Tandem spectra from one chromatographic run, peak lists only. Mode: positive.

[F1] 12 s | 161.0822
79.0307:17 80.0511:6 92.0510:7 93.0464:63 93.0712:2 94.0492:2 95.0621:14 96.0462:20 105.0462:3 107.0617:3 108.0571:5 111.0571:8 113.0251:10 116.0719:5 117.0565:2 118.0665:2 119.0623:15 120.0576:94 121.0646:23 134.0733:17 136.0521:3 144.0574:3 161.0846:100

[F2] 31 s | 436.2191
85.0296:4 97.0299:4 102.0781:2 108.0457:3 108.9154:2 120.0820:5 123.0456:4 139.0038:4 139.0404:8 149.0234:99 149.0617:12 150.0284:9 157.0147:2 161.0615:5 166.0881:5 167.0341:18 167.0703:37 168.0678:10 181.0886:30 182.0907:4 183.0678:12 188.0730:3 191.9297:4 193.0882:3 200.0942:5 211.0965:100 212.1031:12 219.9236:3 236.9749:4 262.9300:2 263.9146:5 264.9232:11 281.9273:11 282.9348:4 400.8955:4

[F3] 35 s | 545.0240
120.0814:16 145.0347:38 146.0376:4 163.0453:24 164.0473:6 166.0886:14 185.0673:7 188.0705:15 189.0273:20 205.0989:6 211.0485:12 233.0139:15 237.0249:15 239.0404:28 240.0441:5 255.0396:16 256.0393:4 257.0514:26 265.0197:38 266.0257:12 283.0298:100 284.0318:27 285.0312:8 301.0457:17 302.0492:9 309.0082:24 310.0145:4 327.0197:75 328.0212:21 329.0251:11 353.0048:10 371.0091:75 372.0117:26 373.0052:17 389.0190:21 390.0298:10

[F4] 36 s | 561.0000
89.8606:3 120.0811:27 158.9986:4 161.0141:5 166.0868:23 168.9830:4 174.9990:6 186.9941:54 188.0705:29 205.0053:73 205.0993:7 218.9888:4 223.0147:7 230.9808:32 248.9916:100 249.9986:5 267.0062:5 275.7961:3 343.0019:6 366.0788:35 386.9929:27 404.9968:33

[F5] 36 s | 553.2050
120.0810:100 121.0845:8 149.0620:4 155.0724:5 166.0502:5 166.0863:90 167.0900:10 180.0677:4 188.0730:4 208.0603:36 209.0668:5 210.0415:3 226.0748:8 227.0914:12 228.0538:3 228.0914:4 366.0793:3

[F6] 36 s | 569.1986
103.0546:3 120.0810:100 121.0844:10 131.0493:3 149.0596:3 166.0863:84 167.0898:9 196.0603:7 224.0553:19 225.0591:3 242.0657:5

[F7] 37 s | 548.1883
120.0811:6 144.0813:3 146.0601:21 147.0652:2 159.0917:3 166.0885:3 188.0472:3 188.0706:100 189.0740:14 205.0972:29 206.1037:4 222.0798:2 323.0869:3

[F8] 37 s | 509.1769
103.0546:2 112.1124:2 120.0810:100 121.0844:9 129.1388:3 131.0492:3 149.0598:3 164.0342:17 166.0863:86 167.0896:10 182.0447:7 493.2813:3

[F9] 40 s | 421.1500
85.0299:4 97.0297:2 137.0471:4 153.0546:6 164.0362:2 166.0519:2 168.0680:2 171.0110:4 181.0370:12 188.0732:2 196.0604:58 197.0639:7 224.0553:100 225.0588:13 226.0647:2 242.0658:16 243.0732:3

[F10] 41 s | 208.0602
91.0558:7 107.0507:6 120.0810:18 125.0014:9 132.0084:3 134.0251:3 136.0404:3 137.0472:26 146.0622:6 148.0682:7 149.0619:9 150.0569:6 152.0368:5 162.0549:16 162.0928:5 163.0266:14 164.0343:9 164.0705:8 165.0423:21 166.0511:5 166.0880:5 168.0291:9 177.0560:3 178.0498:48 179.0556:6 180.0656:100 181.0699:10 183.0528:13 186.9944:7 190.0503:10 190.0794:18 190.1246:3 191.0837:6 192.1050:6 193.0369:34 208.0638:61

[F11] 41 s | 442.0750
98.9202:22 120.0823:31 122.0727:20 139.0407:32 146.0605:33 164.0368:30 180.9996:22 185.0439:40 188.0715:33 206.0455:100 240.8963:22 242.1020:49 263.0104:43 265.9979:22 277.0381:22 279.0872:24 287.0416:21 380.0136:25 398.0220:50 425.0799:32

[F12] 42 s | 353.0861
85.0290:6 97.0301:4 105.0196:4 120.0824:5 127.0407:7 143.0334:4 146.0618:2 166.0872:2 175.0369:11 185.0422:16 191.0348:4 192.0393:16 192.0631:100 193.0500:11 193.0686:5 324.0873:4 353.0840:47

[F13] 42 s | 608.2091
118.0668:3 144.0831:3 146.0601:20 159.0938:3 188.0471:3 188.0707:100 189.0740:13 203.0841:3 205.0972:31 206.1010:5

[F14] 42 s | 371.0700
81.0346:4 85.0291:20 97.0299:5 106.0295:3 107.0501:2 109.0299:11 124.0405:5 127.0407:11 136.0397:20 138.0567:11 147.0441:19 157.0146:4 158.9986:4 162.0576:14 163.0772:4 164.0366:100 166.0515:6 177.0088:3 177.0570:12 178.0607:6 182.0476:19 182.0847:3 208.0402:18 208.0628:4 210.0404:5 210.1149:5 283.0342:5 360.0388:3

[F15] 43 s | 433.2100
83.0506:7 85.0297:3 86.0976:2 111.0457:10 127.0773:5 155.0703:100 156.0761:10 164.0369:6 170.0290:3 173.0811:20 178.0515:2 188.0724:3 191.0701:28 198.0252:5 208.0638:12 217.1069:16 227.0935:2 237.1139:2 240.0349:3 252.9561:11 253.9771:2 263.0108:3 271.0616:4 366.0834:2 380.0123:6 389.1893:9 398.0230:8 433.2076:36

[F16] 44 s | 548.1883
144.0806:3 146.0601:20 147.0635:2 159.0917:3 188.0706:100 189.0740:15 205.0972:31 206.1005:5

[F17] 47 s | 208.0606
124.9997:14 132.0081:3 134.0049:8 136.0409:5 137.0472:25 139.0043:5 146.0619:4 148.0680:5 149.0616:4 150.0564:4 152.0340:6 152.0716:3 157.0152:4 158.9968:8 162.0549:21 163.0265:14 164.0342:9 164.0725:4 165.0423:20 166.0516:6 168.0316:9 173.0146:6 178.0499:44 179.0555:5 180.0655:100 181.0695:12 183.0527:17 186.9942:11 190.0505:9 190.0790:14 191.0828:2 192.0686:4 193.0370:34 194.0430:4 205.0051:9 208.0637:55

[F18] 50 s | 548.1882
144.0810:3 146.0600:20 147.0636:2 159.0916:2 188.0706:100 189.0740:13 205.0971:30 206.1007:5

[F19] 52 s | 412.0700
107.9750:5 131.9160:6 173.0315:7 221.0540:11 240.0368:15 282.0497:24 283.0507:5 290.0560:7 294.0504:6 306.0489:10 308.0639:10 318.0503:11 348.0616:12 366.0667:100 367.0686:41 368.0668:22 384.0819:10 412.0737:26

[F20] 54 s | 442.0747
85.0297:6 98.9204:23 145.0521:5 152.0354:5 164.0362:19 185.0453:6 188.0723:5 208.0628:8 234.9932:26 235.9677:8 253.9750:38 295.9887:7 303.9957:7 322.0042:8 380.0054:57 398.0168:100 402.0027:6

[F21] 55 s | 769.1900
164.0361:5 185.0422:31 191.0570:9 203.0550:4 204.0288:6 231.0474:16 278.1735:2 280.0181:3 284.2855:2 300.7668:2 326.0767:9 366.0792:100 367.0897:15 382.0539:4 426.1014:72 427.1165:11 428.0689:3 471.1830:3 545.0786:3 602.8704:3 602.9534:3 757.5873:3

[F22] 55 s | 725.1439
104.0399:2 164.0362:2 204.0296:4 366.0792:45 367.0875:2 382.0085:5 382.0533:100 383.0559:19 384.0594:4 538.6532:2 581.4822:2 673.3615:2

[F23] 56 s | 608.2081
146.0600:20 147.0646:2 159.0938:3 188.0706:100 189.0740:12 205.0972:31 206.1035:4 366.0858:3

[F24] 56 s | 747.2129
136.0410:11 137.0484:3 153.0567:4 164.0342:100 165.0398:10 181.0370:6 182.0448:44 183.0506:4 196.0603:28 208.0608:9 224.0347:3 224.0554:62 225.0594:6 226.0735:3 242.0660:17

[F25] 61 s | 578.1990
144.0825:2 146.0602:20 157.0778:2 188.0471:3 188.0707:100 189.0740:14 203.0814:11 205.0972:33 206.1035:4 342.1513:3 366.0856:3

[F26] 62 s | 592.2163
118.0666:2 144.0830:3 146.0601:18 159.0938:3 188.0470:4 188.0706:100 189.0742:11 205.0971:31 206.1009:5 208.0635:3 383.1039:2

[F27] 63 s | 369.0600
85.0298:5 97.0297:3 110.0616:5 117.0349:3 127.0400:2 138.0550:20 145.0285:30 146.0340:4 162.0550:20 166.0499:14 177.0546:100 178.0587:15 190.0496:8 207.0685:4 208.0639:11

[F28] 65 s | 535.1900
87.0567:3 133.0625:10 134.0466:3 144.0825:3 146.0601:22 159.0939:3 166.0524:3 178.0514:2 188.0706:100 189.0741:14 194.0451:9 196.0636:4 205.0971:29 206.1038:3 224.0554:5 287.0555:8

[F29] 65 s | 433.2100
83.0506:7 85.0295:3 101.0608:2 111.0444:14 127.0765:3 129.0560:3 155.0703:100 156.0759:11 173.0834:27 174.0857:2 180.0114:30 188.0710:16 198.0217:39 199.0273:3 205.0990:3 208.0637:15 217.1071:19 226.0744:3 237.1146:2 240.0326:14 261.1370:2 271.0630:3 272.0214:11 389.1877:7 390.1898:2 433.2064:41

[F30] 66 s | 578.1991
118.0654:2 144.0807:4 146.0600:19 147.0639:2 159.0916:3 188.0706:100 189.0740:14 203.0817:4 205.0972:33 206.1005:5

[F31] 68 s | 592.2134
118.0655:2 144.0807:3 146.0600:21 147.0635:2 159.0916:2 188.0706:100 189.0741:14 205.0971:30 206.1003:4

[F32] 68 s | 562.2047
144.0807:4 146.0600:19 159.0916:3 188.0706:100 189.0740:14 198.0761:4 205.0972:27 206.1005:5

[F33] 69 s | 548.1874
144.0808:5 146.0600:17 147.0654:3 159.0938:3 188.0470:3 188.0706:100 189.0741:16 205.0970:31 206.1004:4

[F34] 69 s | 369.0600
85.0299:7 117.0351:4 138.0562:3 145.0304:32 146.0340:4 147.0459:3 162.0550:27 177.0546:100 178.0585:10 190.0498:8 207.0682:4 208.0606:13

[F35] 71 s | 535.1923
118.0655:3 133.0626:4 144.0826:3 146.0601:23 147.0634:2 159.0920:2 188.0706:100 189.0741:14 194.0448:4 205.0971:25 206.1011:4

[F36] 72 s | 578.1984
118.0653:2 144.0806:3 146.0600:21 147.0638:2 159.0919:3 188.0706:100 189.0740:14 205.0971:30 206.1005:4

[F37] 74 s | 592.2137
118.0668:3 144.0825:3 146.0600:19 188.0706:100 189.0739:13 205.0971:33 206.1011:4 208.0640:4

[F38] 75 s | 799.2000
122.8575:2 130.1379:2 185.0421:34 191.0569:2 203.0551:5 231.0512:19 234.0403:11 272.9989:3 352.2081:3 396.0900:100 397.0960:18 410.1071:3 426.1002:58 427.1123:9 544.3904:3

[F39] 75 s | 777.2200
137.0485:3 153.0568:4 164.0362:4 166.0499:13 178.0498:9 181.0394:7 194.0449:100 195.0513:12 196.0606:48 197.0667:5 208.0607:12 212.0553:33 213.0618:4 224.0347:4 224.0553:63 225.0592:8 226.0733:4 242.0658:17

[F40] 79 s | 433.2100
83.0505:8 111.0458:12 127.0769:5 155.0703:100 156.0741:11 173.0808:20 180.0668:3 196.0631:2 198.0254:7 208.0606:23 209.0661:3 217.1109:13 224.0568:2 226.0741:5 271.0617:4 272.0249:2 272.1166:3 389.1872:8 433.2065:35

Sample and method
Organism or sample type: Zea mays
Mass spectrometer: Q-Exactive
Study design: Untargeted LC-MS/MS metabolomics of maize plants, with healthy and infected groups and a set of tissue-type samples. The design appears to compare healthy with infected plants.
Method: Q-Exactive LC-MS/MS
Health: healthy
Project: 3D-Maize I
Repository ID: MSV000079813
